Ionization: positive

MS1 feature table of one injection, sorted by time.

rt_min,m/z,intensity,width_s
4.51,198.940,1.9e4,2
4.51,316.052,1.5e4,2
4.51,231.907,1.2e4,23
4.51,151.035,1.1e4,93
4.51,101.950,9.3e3,62
4.51,100.111,6.5e3,1
4.53,177.951,5.6e3,11
4.56,237.002,5.9e3,3
4.56,557.218,7.3e3,3
4.57,126.994,5.5e3,7
4.58,141.958,5.7e3,25
4.59,160.987,9.5e3,105
4.59,126.990,5.3e3,3
4.60,218.151,6.5e3,69
4.61,143.997,3.3e4,106
4.61,316.247,1.1e4,2
4.62,367.137,7.5e3,3
4.63,142.977,4.2e4,124
4.64,250.177,1.1e4,7
4.65,158.961,1.1e4,116
4.65,128.951,1.5e4,121
4.65,141.983,5.4e3,7
4.66,139.017,6.5e3,123
4.66,301.074,6.6e3,24
4.69,271.188,1.2e4,3
4.72,225.195,4.1e4,3
4.73,260.169,7.4e3,2
4.73,292.150,2.0e4,3
4.74,292.153,2.0e4,3
4.75,141.000,1.1e4,33
4.76,165.046,7.2e3,79
4.76,156.041,1.1e4,124
4.78,260.169,9.9e3,2
4.78,236.999,7.1e3,19
4.82,232.930,7.0e3,2
4.83,355.263,2.9e4,3
4.83,373.272,1.0e4,3
4.83,353.155,6.0e3,3
4.86,309.131,1.3e4,3
4.86,365.277,1.0e4,3
4.86,240.232,7.1e3,4
4.86,343.295,6.3e3,3
4.87,110.008,1.8e4,124
4.88,130.966,3.0e4,104
4.89,275.277,6.1e4,2
4.89,274.442,2.2e4,2
4.90,299.183,3.6e4,3
4.91,414.299,8.9e3,3
4.91,301.284,5.8e3,3
4.92,230.249,3.2e4,3
4.92,112.978,1.3e4,133
4.92,288.287,7.0e3,4
4.93,237.002,6.2e3,7
4.94,147.035,5.3e3,50
4.96,208.943,7.4e3,97
4.97,344.220,8.7e3,3
4.98,616.175,1.0e4,4
4.98,288.291,8.6e3,3
4.98,82.014,7.5e3,158
4.98,385.305,6.6e3,2
4.99,236.999,6.3e3,3
5.00,97.992,5.1e4,124
5.00,177.953,5.4e3,28
5.00,123.040,1.5e4,134
5.01,126.989,5.9e3,9
5.01,279.093,6.9e4,1
5.01,298.042,4.7e4,1
5.01,362.886,2.8e4,3
5.01,88.951,2.7e4,2
5.01,241.978,2.6e4,3
5.01,188.917,1.6e4,2
5.01,318.874,1.5e4,2
5.01,316.051,1.4e4,2
5.01,231.907,1.2e4,69
5.01,319.190,8.8e3,2
5.01,316.926,7.9e3,1
5.01,273.955,6.8e3,4
5.01,192.938,6.3e3,2
5.01,100.111,6.0e3,1
5.02,167.012,1.7e4,122
5.02,184.003,1.4e4,116
5.02,272.933,9.7e3,30
5.02,414.298,9.3e3,3
5.02,254.249,7.7e3,2
5.02,126.102,5.3e3,99
5.02,272.257,1.1e4,2
5.03,126.994,5.4e3,3
5.05,200.236,1.1e4,3
5.05,239.966,9.7e3,54
5.06,215.093,5.6e3,36
5.06,237.002,5.6e3,2
5.08,288.291,3.1e4,3
5.10,535.206,1.6e4,3
5.11,491.228,3.7e4,2
5.11,215.158,3.2e4,3
5.11,537.204,1.7e4,3
5.11,318.105,1.2e4,3
5.11,320.102,5.6e3,3
5.13,254.249,7.6e3,2
5.14,239.969,9.2e3,3
